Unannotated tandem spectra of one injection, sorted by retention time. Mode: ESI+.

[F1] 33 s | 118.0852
# vs 70-100%
118.0845
# m 10-30%
107.0201

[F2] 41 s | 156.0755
# vs 70-100%
156.0739
# m 10-30%
141.0512
# w 0-10%
129.9958,84.9625,91.0543,118.9376,131.9694

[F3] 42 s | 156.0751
# vs 70-100%
156.0771
# m 10-30%
116.0193,147.0310
# w 0-10%
83.0815,124.9737,116.9821,153.0041

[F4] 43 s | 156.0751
# vs 70-100%
156.0748
# m 10-30%
133.9612
# w 0-10%
141.0662,131.9716,113.9616,124.0587,113.0478,98.0305,102.9442

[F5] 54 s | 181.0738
# vs 70-100%
181.0712
# s 30-70%
124.0489
# m 10-30%
163.0749
# w 0-10%
131.9812,142.0617,141.9539,86.9539,159.9678,96.0544,123.0450,156.1360,157.9731

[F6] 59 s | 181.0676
# vs 70-100%
181.0714
# m 10-30%
135.0533,124.0441,131.9706
# w 0-10%
141.9507,123.0764,90.9495,78.0335,89.9385,96.0464,144.0534,84.9598

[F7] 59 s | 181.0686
# vs 70-100%
181.0705
# m 10-30%
135.0534,124.0478
# w 0-10%
141.9600,159.9678,142.0601,136.0531,157.9697,90.9475,97.0982,143.9672,138.0638,158.1632,162.1262,96.0429

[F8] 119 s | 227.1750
# vs 70-100%
227.1767
# m 10-30%
164.0819,182.0200,158.0109
# w 0-10%
96.0795,169.0437,113.1055,181.9806,183.0289,186.9524,151.0562,181.9526

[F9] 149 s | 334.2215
# vs 70-100%
334.2228,215.1265
# m 10-30%
332.1994
# w 0-10%
216.1273,125.0963,270.1211,81.0712,221.0911,322.2475,323.7267,153.0918,149.0473,201.1159,242.0145,150.0614,206.9168,139.0835,213.9382,187.0253,269.9821,322.7119,84.0869,240.8886,249.0625,101.0612,217.8147,269.0026,121.0961

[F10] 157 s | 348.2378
# vs 70-100%
348.2398,229.1421
# s 30-70%
346.2178
# m 10-30%
230.1506
# w 0-10%
287.1443,121.1004,211.1466,166.0952,215.1289,203.1315,158.9961,241.0911,154.1223,292.0227,127.0590,208.1069,285.1996,229.0806,324.6879,97.0598,145.0236,269.1369,85.0201,231.1537,303.1171,112.0963,261.1908,287.1232,177.0162,206.0810,209.1153

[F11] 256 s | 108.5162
# vs 70-100%
96.0071
# s 30-70%
77.0006,87.0029,106.0132
# m 10-30%
97.0100

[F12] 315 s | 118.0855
# vs 70-100%
118.0859
# s 30-70%
88.0040
# m 10-30%
109.0048,97.0036,76.9296,98.0177
# w 0-10%
77.9316

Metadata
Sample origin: Homo sapiens
Acquired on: maXis
Study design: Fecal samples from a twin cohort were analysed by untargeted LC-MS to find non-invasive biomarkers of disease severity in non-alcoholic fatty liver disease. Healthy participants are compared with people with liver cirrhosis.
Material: feces
Extract: methanol-water (1:1)
Clinical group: healthy
Method: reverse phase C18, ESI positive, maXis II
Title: twin study
